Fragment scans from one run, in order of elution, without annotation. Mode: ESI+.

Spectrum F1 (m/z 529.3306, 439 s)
n,Product m/z,Relative
1,529.329,100
2,527.390,9
3,527.329,15
4,526.337,13
5,421.239,4
6,405.247,4
7,286.168,4
8,254.141,6
9,245.138,4
10,238.072,4
11,228.797,4
12,206.824,4
13,206.778,4
14,199.127,4
15,188.105,7
16,177.109,5
17,166.093,8
18,149.137,4
19,138.115,5
20,133.088,8
21,131.069,5
22,89.060,4

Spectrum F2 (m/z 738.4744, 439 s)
n,Product m/z,Relative
1,738.474,100
2,736.496,18
3,735.996,28
4,735.520,3
5,735.466,3
6,728.480,2
7,727.986,2
8,727.489,3
9,377.217,1
10,357.337,1
11,283.263,1
12,221.137,2
13,178.115,1
14,177.113,3
15,168.107,1
16,144.076,1
17,133.087,5
18,131.072,1
19,117.095,1
20,97.102,1
21,89.060,2
22,85.102,2

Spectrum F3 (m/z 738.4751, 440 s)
n,Product m/z,Relative
1,738.475,100
2,736.929,1
3,736.497,14
4,736.422,1
5,735.997,22
6,735.527,3
7,735.456,3
8,728.478,1
9,727.975,1
10,727.490,2
11,705.968,1
12,377.212,1
13,283.175,2
14,243.153,1
15,221.141,2
16,177.113,2
17,155.110,1
18,144.077,1
19,133.085,3
20,117.089,1
21,102.066,1
22,89.059,2

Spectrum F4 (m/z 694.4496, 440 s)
n,Product m/z,Relative
1,694.449,100
2,692.467,12
3,691.966,14
4,691.494,5
5,691.452,5
6,684.460,2
7,683.951,2
8,683.452,3
9,309.202,1
10,265.164,2
11,243.153,2
12,232.130,1
13,221.141,3
14,210.121,2
15,199.125,4
16,184.072,2
17,177.112,4
18,155.102,2
19,133.085,6
20,117.088,2
21,102.069,1
22,89.059,5

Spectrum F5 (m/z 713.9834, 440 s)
n,Product m/z,Relative
1,713.984,100
2,712.003,10
3,711.509,13
4,711.448,5
5,706.470,9
6,705.970,18
7,705.467,7
8,703.508,5
9,702.987,5
10,697.500,5
11,313.309,5
12,309.183,10
13,283.262,12
14,243.151,11
15,227.135,5
16,221.139,7
17,177.110,12
18,175.098,6
19,166.089,5
20,133.086,22
21,89.059,16
22,85.103,4

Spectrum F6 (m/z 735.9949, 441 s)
n,Product m/z,Relative
1,735.995,100
2,734.428,7
3,734.115,11
4,734.018,14
5,733.952,6
6,733.520,21
7,733.461,10
8,728.480,5
9,727.979,5
10,727.486,10
11,725.000,5
12,705.973,5
13,615.364,5
14,463.310,5
15,388.268,5
16,333.189,6
17,313.309,5
18,221.139,17
19,177.114,15
20,144.079,5
21,133.085,13
22,89.060,11

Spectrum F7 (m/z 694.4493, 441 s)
n,Product m/z,Relative
1,694.448,100
2,692.470,17
3,691.971,15
4,691.501,2
5,691.452,2
6,684.454,1
7,683.959,2
8,683.459,3
9,571.836,1
10,571.329,1
11,377.226,1
12,344.253,1
13,276.164,1
14,232.133,1
15,221.140,3
16,199.123,1
17,188.097,1
18,177.113,3
19,166.087,1
20,133.085,4
21,89.059,3
22,87.044,1

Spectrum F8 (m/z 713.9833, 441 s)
n,Product m/z,Relative
1,713.987,100
2,712.418,12
3,712.012,19
4,711.504,13
5,705.960,23
6,705.470,23
7,702.994,9
8,684.459,9
9,683.395,10
10,594.379,9
11,377.210,9
12,366.272,14
13,344.260,11
14,313.309,10
15,283.261,14
16,227.127,10
17,221.141,15
18,177.112,18
19,166.088,10
20,144.079,8
21,133.086,39
22,89.058,40

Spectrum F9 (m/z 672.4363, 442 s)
n,Product m/z,Relative
1,672.436,100
2,670.455,11
3,669.958,15
4,669.413,1
5,662.956,1
6,661.943,3
7,661.443,4
8,421.245,1
9,377.210,2
10,333.187,1
11,313.313,1
12,296.208,1
13,276.160,1
14,265.161,1
15,243.147,2
16,199.130,1
17,184.077,1
18,177.111,2
19,155.099,1
20,144.078,1
21,133.085,5
22,89.060,4

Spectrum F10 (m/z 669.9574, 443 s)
n,Product m/z,Relative
1,669.958,100
2,668.412,8
3,667.481,12
4,667.362,6
5,666.437,6
6,661.946,10
7,661.438,22
8,659.466,5
9,639.428,8
10,333.187,11
11,313.320,8
12,243.153,9
13,232.127,7
14,184.085,5
15,177.112,13
16,144.075,6
17,133.089,23
18,131.071,5
19,124.078,10
20,117.090,11
21,99.118,6
22,89.060,26

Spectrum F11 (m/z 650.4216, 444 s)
n,Product m/z,Relative
1,650.421,100
2,648.445,12
3,647.943,15
4,647.414,2
5,639.928,3
6,639.428,4
7,617.417,1
8,388.272,1
9,344.260,1
10,333.195,1
11,322.246,1
12,276.158,1
13,243.155,1
14,232.124,1
15,221.137,2
16,188.101,1
17,184.075,1
18,177.110,2
19,166.090,2
20,144.075,1
21,133.085,4
22,89.059,3

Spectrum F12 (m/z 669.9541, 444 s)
n,Product m/z,Relative
1,669.956,100
2,668.452,14
3,668.406,15
4,667.479,14
5,667.434,11
6,666.445,17
7,666.388,13
8,661.943,20
9,661.446,23
10,650.427,15
11,639.932,16
12,628.903,10
13,421.233,10
14,298.171,13
15,287.180,11
16,269.285,9
17,265.166,10
18,221.137,18
19,185.075,10
20,177.113,32
21,133.088,30
22,89.058,18

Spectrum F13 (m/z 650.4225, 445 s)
n,Product m/z,Relative
1,650.421,100
2,648.447,12
3,647.946,13
4,647.879,1
5,647.460,2
6,647.413,2
7,640.424,1
8,639.932,3
9,639.431,4
10,527.804,1
11,366.749,1
12,333.186,1
13,276.154,2
14,265.167,2
15,254.146,1
16,243.148,1
17,221.142,2
18,177.115,4
19,155.099,1
20,144.078,1
21,133.084,4
22,89.059,4

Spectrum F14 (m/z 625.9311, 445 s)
n,Product m/z,Relative
1,625.932,29
2,624.036,15
3,623.032,100
4,622.027,43
5,618.423,4
6,617.922,5
7,617.416,9
8,558.014,5
9,541.010,8
10,540.008,5
11,477.987,4
12,475.992,3
13,413.974,4
14,393.968,3
15,344.252,3
16,331.949,4
17,290.925,3
18,247.933,6
19,246.922,4
20,177.113,7
21,133.085,10
22,89.060,6

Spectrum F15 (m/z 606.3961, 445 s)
n,Product m/z,Relative
1,606.395,100
2,604.418,9
3,603.916,12
4,603.441,2
5,603.380,2
6,596.411,1
7,595.909,3
8,595.403,5
9,483.777,1
10,483.273,1
11,322.238,1
12,254.145,1
13,243.154,1
14,232.131,1
15,221.138,2
16,210.119,1
17,199.123,1
18,177.111,6
19,155.098,1
20,144.076,1
21,133.085,4
22,89.059,4

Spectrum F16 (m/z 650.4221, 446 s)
n,Product m/z,Relative
1,650.421,100
2,648.443,12
3,647.943,11
4,647.496,1
5,647.431,3
6,639.928,2
7,639.429,4
8,527.300,1
9,344.251,1
10,322.245,1
11,298.166,1
12,289.163,1
13,254.148,1
14,232.131,2
15,225.262,1
16,184.080,1
17,177.109,1
18,144.079,1
19,133.085,4
20,125.134,1
21,117.093,1
22,89.059,4

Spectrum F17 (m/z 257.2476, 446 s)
n,Product m/z,Relative
1,257.249,100
2,239.146,5
3,219.199,5
4,215.198,6
5,214.092,5
6,167.140,5
7,159.114,7
8,145.121,6
9,139.111,5
10,129.092,7
11,117.094,5
12,111.082,5
13,109.099,5
14,103.067,6
15,101.059,5
16,97.063,6
17,95.085,12
18,89.058,12
19,85.105,7
20,83.083,10
21,83.042,6
22,75.042,9

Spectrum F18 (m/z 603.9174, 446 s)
n,Product m/z,Relative
1,603.921,100
2,601.931,11
3,601.439,18
4,596.406,10
5,595.905,30
6,595.403,40
7,483.788,11
8,483.280,11
9,366.268,11
10,357.338,9
11,333.187,9
12,322.748,10
13,298.174,15
14,254.141,10
15,232.129,8
16,221.143,11
17,199.124,10
18,188.108,8
19,177.113,32
20,133.085,53
21,117.093,10
22,89.059,23

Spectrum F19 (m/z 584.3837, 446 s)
n,Product m/z,Relative
1,584.381,100
2,582.405,3
3,581.902,6
4,581.390,1
5,573.896,3
6,573.394,3
7,563.399,1
8,441.305,1
9,377.213,1
10,357.343,1
11,313.311,1
12,265.165,1
13,243.122,1
14,232.129,2
15,221.142,1
16,210.116,3
17,199.125,1
18,177.109,4
19,168.104,1
20,155.096,1
21,133.086,7
22,89.060,6

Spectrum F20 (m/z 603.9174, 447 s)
n,Product m/z,Relative
1,603.918,100
2,601.425,13
3,596.404,11
4,595.912,13
5,595.399,38
6,573.893,9
7,573.395,10
8,569.315,9
9,483.277,13
10,344.250,9
11,331.176,7
12,313.306,7
13,300.233,7
14,276.154,14
15,254.147,28
16,199.125,8
17,188.104,10
18,177.112,22
19,144.075,8
20,134.089,9
21,133.084,50
22,89.059,38

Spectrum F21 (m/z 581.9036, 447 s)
n,Product m/z,Relative
1,581.902,100
2,579.945,12
3,579.425,29
4,579.362,10
5,573.893,18
6,573.390,25
7,571.414,12
8,461.269,11
9,421.250,12
10,419.221,9
11,344.751,14
12,333.178,10
13,289.161,10
14,254.145,17
15,232.129,30
16,221.139,10
17,210.114,22
18,199.132,11
19,177.108,16
20,166.094,16
21,133.085,37
22,89.060,52

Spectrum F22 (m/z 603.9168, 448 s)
n,Product m/z,Relative
1,603.916,100
2,602.048,27
3,601.430,27
4,596.402,19
5,595.907,55
6,595.408,67
7,592.927,21
8,483.274,37
9,377.217,17
10,366.283,17
11,357.333,26
12,322.245,19
13,311.300,17
14,254.141,18
15,243.152,20
16,232.128,25
17,221.135,29
18,188.105,17
19,177.115,71
20,166.096,34
21,133.083,38
22,89.061,44

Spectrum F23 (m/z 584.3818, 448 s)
n,Product m/z,Relative
1,584.382,100
2,582.405,4
3,581.907,3
4,581.362,1
5,573.893,4
6,573.384,3
7,565.430,1
8,461.268,1
9,313.307,1
10,270.288,1
11,254.143,1
12,232.131,2
13,221.139,1
14,199.126,1
15,189.112,1
16,177.112,3
17,166.090,2
18,155.101,2
19,144.079,1
20,133.087,4
21,111.115,1
22,89.056,1

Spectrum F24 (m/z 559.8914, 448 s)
n,Product m/z,Relative
1,559.892,75
2,557.390,22
3,551.877,57
4,551.373,46
5,548.897,24
6,440.259,22
7,439.753,32
8,439.261,38
9,388.281,22
10,377.219,22
11,322.237,22
12,298.172,29
13,281.296,26
14,232.130,39
15,221.134,34
16,210.117,24
17,188.102,35
18,177.115,42
19,144.078,31
20,133.087,68
21,113.131,24
22,89.060,100

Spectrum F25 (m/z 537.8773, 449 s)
n,Product m/z,Relative
1,537.875,87
2,536.368,16
3,536.332,19
4,535.380,22
5,529.864,26
6,529.359,100
7,494.335,24
8,493.348,19
9,490.439,14
10,417.244,28
11,344.258,31
12,322.242,22
13,298.170,17
14,265.163,20
15,254.139,34
16,232.129,28
17,210.116,32
18,177.112,58
19,166.091,17
20,133.084,34
21,124.081,29
22,89.059,81

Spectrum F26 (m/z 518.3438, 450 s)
n,Product m/z,Relative
1,518.344,100
2,516.357,1
3,515.857,2
4,507.855,2
5,507.350,2
6,475.308,1
7,395.730,2
8,395.224,2
9,385.202,1
10,300.224,1
11,276.157,1
12,232.132,2
13,221.139,2
14,210.116,4
15,199.088,1
16,177.112,4
17,168.106,1
18,166.088,1
19,155.098,2
20,133.085,4
21,117.096,2
22,89.059,6

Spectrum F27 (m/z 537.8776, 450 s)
n,Product m/z,Relative
1,537.885,65
2,535.405,30
3,535.324,61
4,529.877,92
5,529.369,34
6,497.320,25
7,421.242,25
8,417.741,28
9,417.234,37
10,366.270,24
11,313.305,28
12,254.144,34
13,243.152,26
14,232.127,33
15,221.136,31
16,210.117,50
17,177.112,100
18,155.100,25
19,144.073,29
20,133.085,52
21,113.134,32
22,89.059,81

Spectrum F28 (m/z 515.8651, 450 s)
n,Product m/z,Relative
1,515.867,40
2,514.358,32
3,513.357,100
4,507.855,60
5,507.349,92
6,481.267,24
7,455.338,26
8,395.730,35
9,395.225,75
10,289.161,22
11,276.150,30
12,254.143,23
13,243.154,20
14,232.129,40
15,221.141,30
16,210.113,30
17,199.125,31
18,188.104,21
19,177.112,94
20,166.092,20
21,133.085,58
22,89.060,47

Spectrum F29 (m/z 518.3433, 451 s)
n,Product m/z,Relative
1,518.343,100
2,516.362,1
3,515.862,3
4,515.370,1
5,515.325,1
6,507.847,1
7,507.347,3
8,395.730,1
9,395.220,1
10,377.210,1
11,232.129,3
12,225.256,1
13,210.115,1
14,199.123,2
15,188.103,2
16,177.112,6
17,168.104,1
18,166.090,2
19,155.098,1
20,133.085,7
21,97.100,1
22,89.059,5

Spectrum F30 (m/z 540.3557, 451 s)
n,Product m/z,Relative
1,540.356,100
2,538.400,2
3,538.384,1
4,537.883,2
5,537.398,1
6,537.337,1
7,529.875,3
8,529.367,3
9,507.352,2
10,417.235,1
11,276.157,1
12,232.133,1
13,221.137,1
14,210.119,2
15,188.101,2
16,177.115,2
17,144.078,2
18,133.087,4
19,109.097,1
20,102.064,1
21,89.059,3
22,80.054,1

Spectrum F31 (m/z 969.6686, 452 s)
n,Product m/z,Relative
1,969.671,100
2,967.714,1
3,967.589,1
4,966.714,1
5,966.569,1
6,965.714,2
7,799.466,1
8,529.354,1
9,525.347,1
10,524.361,1
11,523.363,2
12,497.366,2
13,497.338,1
14,495.344,1
15,493.341,1
16,482.373,1
17,481.369,1
18,480.354,1
19,479.339,1
20,478.327,1
21,477.330,1
22,413.363,1

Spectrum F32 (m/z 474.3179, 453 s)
n,Product m/z,Relative
1,474.318,100
2,471.351,3
3,455.342,3
4,429.343,3
5,427.353,3
6,275.275,3
7,233.156,3
8,221.151,3
9,221.130,3
10,195.135,3
11,177.110,4
12,175.107,4
13,145.100,3
14,135.118,4
15,133.084,7
16,125.100,3
17,123.119,3
18,121.101,3
19,115.056,3
20,95.084,5
21,89.058,6
22,87.043,3

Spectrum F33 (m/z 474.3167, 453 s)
n,Product m/z,Relative
1,474.319,100
2,472.339,2
3,471.339,7
4,457.361,2
5,439.356,3
6,437.338,2
7,427.351,2
8,426.388,2
9,351.206,3
10,265.169,3
11,235.130,3
12,221.142,3
13,217.204,2
14,177.116,3
15,166.091,2
16,160.087,3
17,147.115,2
18,146.087,2
19,133.084,4
20,125.095,4
21,97.101,2
22,89.056,2

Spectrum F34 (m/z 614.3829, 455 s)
n,Product m/z,Relative
1,614.381,100
2,612.413,6
3,611.909,5
4,611.403,3
5,604.392,2
6,603.885,2
7,603.385,3
8,569.304,1
9,373.311,2
10,349.192,1
11,317.171,4
12,287.141,2
13,221.141,2
14,199.125,1
15,188.107,1
16,177.112,3
17,155.099,1
18,151.073,2
19,133.085,2
20,97.098,1
21,89.058,4
22,83.084,1

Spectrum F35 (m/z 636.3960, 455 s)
n,Product m/z,Relative
1,636.394,100
2,634.471,2
3,634.418,7
4,633.914,11
5,633.492,2
6,633.446,5
7,633.402,3
8,626.408,2
9,625.402,5
10,577.376,2
11,569.310,2
12,563.360,2
13,417.317,2
14,352.234,2
15,208.130,2
16,201.107,2
17,199.130,4
18,188.103,3
19,177.112,3
20,147.087,2
21,133.084,5
22,89.058,2

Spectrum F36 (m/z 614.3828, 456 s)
n,Product m/z,Relative
1,614.382,100
2,612.408,7
3,611.904,8
4,611.443,1
5,611.401,2
6,611.358,2
7,604.400,1
8,603.893,2
9,603.389,5
10,427.301,1
11,329.286,1
12,298.180,1
13,254.144,2
14,232.130,2
15,210.115,2
16,204.103,1
17,177.112,1
18,166.094,1
19,133.090,1
20,133.063,1
21,89.060,2
22,83.086,1

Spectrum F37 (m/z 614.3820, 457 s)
n,Product m/z,Relative
1,614.384,100
2,612.395,5
3,611.912,8
4,611.361,2
5,604.385,1
6,603.898,3
7,603.385,3
8,417.330,1
9,352.241,2
10,317.174,2
11,254.146,2
12,245.138,2
13,232.132,1
14,221.141,2
15,166.092,2
16,159.075,1
17,135.083,2
18,133.085,3
19,131.070,2
20,107.048,2
21,89.062,3
22,87.042,1

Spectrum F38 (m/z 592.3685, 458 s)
n,Product m/z,Relative
1,592.369,100
2,590.455,1
3,590.392,6
4,589.886,4
5,589.426,3
6,581.879,2
7,581.384,2
8,276.159,2
9,254.141,1
10,253.137,1
11,243.119,1
12,232.129,2
13,221.144,1
14,210.118,3
15,188.103,2
16,177.111,2
17,166.089,2
18,147.084,2
19,133.084,2
20,131.066,1
21,89.061,2
22,87.041,2

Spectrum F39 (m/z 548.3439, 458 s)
n,Product m/z,Relative
1,548.343,100
2,546.367,2
3,545.865,3
4,545.333,1
5,538.356,1
6,537.856,3
7,537.352,2
8,254.138,1
9,232.131,2
10,221.139,1
11,210.119,1
12,199.124,1
13,177.113,2
14,166.090,2
15,155.100,2
16,144.078,1
17,133.085,3
18,133.067,1
19,102.068,1
20,97.102,1
21,89.059,2
22,80.054,1

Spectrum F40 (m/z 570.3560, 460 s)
n,Product m/z,Relative
1,570.357,100
2,568.396,3
3,567.873,2
4,567.844,2
5,567.307,1
6,560.366,1
7,559.865,2
8,559.365,3
9,507.294,1
10,418.797,1
11,396.267,1
12,374.255,2
13,373.314,1
14,232.143,1
15,210.117,1
16,188.102,1
17,177.113,2
18,175.104,1
19,166.091,2
20,144.075,1
21,133.084,3
22,89.061,3

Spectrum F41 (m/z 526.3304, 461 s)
n,Product m/z,Relative
1,526.329,100
2,524.384,1
3,524.348,1
4,515.835,4
5,515.332,1
6,467.352,1
7,450.341,1
8,373.304,2
9,352.742,1
10,330.234,1
11,243.120,1
12,210.116,1
13,188.101,2
14,177.114,2
15,175.108,1
16,166.088,1
17,151.115,1
18,135.079,1
19,133.086,3
20,133.065,1
21,102.068,1
22,89.059,5

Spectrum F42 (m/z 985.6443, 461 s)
n,Product m/z,Relative
1,985.643,100
2,983.704,1
3,982.754,1
4,982.689,1
5,981.694,4
6,495.342,1

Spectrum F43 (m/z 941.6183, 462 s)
n,Product m/z,Relative
1,941.618,100
2,939.668,1
3,938.672,1
4,937.658,3
5,497.364,1
6,496.339,1
7,495.353,1

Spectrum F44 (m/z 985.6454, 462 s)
n,Product m/z,Relative
1,985.645,100
2,983.690,1
3,983.648,1
4,982.700,1
5,982.595,1
6,981.686,3
7,495.349,1
8,463.252,1
9,177.113,1
10,133.083,1
11,89.059,1

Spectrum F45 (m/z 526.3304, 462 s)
n,Product m/z,Relative
1,526.329,100
2,524.366,1
3,523.357,2
4,515.845,2
5,515.339,3
6,507.278,3
7,471.355,2
8,419.214,2
9,373.309,2
10,287.149,1
11,261.189,2
12,210.122,2
13,188.103,3
14,187.142,1
15,177.108,4
16,175.147,2
17,151.113,1
18,147.083,1
19,123.041,2
20,107.047,2
21,97.103,2
22,89.061,4

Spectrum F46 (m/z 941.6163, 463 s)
n,Product m/z,Relative
1,941.617,100
2,938.668,1
3,937.657,3
4,495.344,1
5,481.362,1

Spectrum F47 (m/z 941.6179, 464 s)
n,Product m/z,Relative
1,941.617,100
2,938.653,1
3,937.659,2
4,495.345,1
5,493.327,1
6,471.350,1
7,177.110,1
8,133.088,1
9,89.059,1

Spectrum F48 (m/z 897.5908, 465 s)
n,Product m/z,Relative
1,897.591,100
2,894.638,1
3,893.635,2
4,89.059,1

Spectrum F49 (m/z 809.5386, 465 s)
n,Product m/z,Relative
1,809.539,100
2,805.587,2

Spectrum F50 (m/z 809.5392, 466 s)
n,Product m/z,Relative
1,809.539,100
2,806.592,1
3,805.588,2

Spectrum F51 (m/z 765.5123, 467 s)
n,Product m/z,Relative
1,765.513,100
2,762.555,1
3,761.556,1

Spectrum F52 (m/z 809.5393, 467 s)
n,Product m/z,Relative
1,809.538,100
2,806.589,1
3,805.592,2
4,805.536,1

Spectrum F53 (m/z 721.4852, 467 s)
n,Product m/z,Relative
1,721.487,100
2,719.477,1
3,287.144,1

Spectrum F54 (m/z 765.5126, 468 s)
n,Product m/z,Relative
1,765.512,100
2,762.560,1
3,761.560,1

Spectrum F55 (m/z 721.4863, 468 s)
n,Product m/z,Relative
1,721.486,100

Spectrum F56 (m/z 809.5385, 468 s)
n,Product m/z,Relative
1,809.539,100
2,807.578,1
3,807.519,1
4,806.576,1
5,805.594,1
6,805.528,1
7,507.282,1

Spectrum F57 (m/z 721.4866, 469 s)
n,Product m/z,Relative
1,721.487,100
2,718.528,1
3,717.540,1

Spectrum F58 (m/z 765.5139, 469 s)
n,Product m/z,Relative
1,765.512,100
2,762.559,1
3,761.565,1
4,459.326,1

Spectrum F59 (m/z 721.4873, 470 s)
n,Product m/z,Relative
1,721.486,100
2,719.492,1
3,718.546,1

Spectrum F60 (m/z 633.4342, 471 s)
n,Product m/z,Relative
1,633.434,100
2,199.093,1
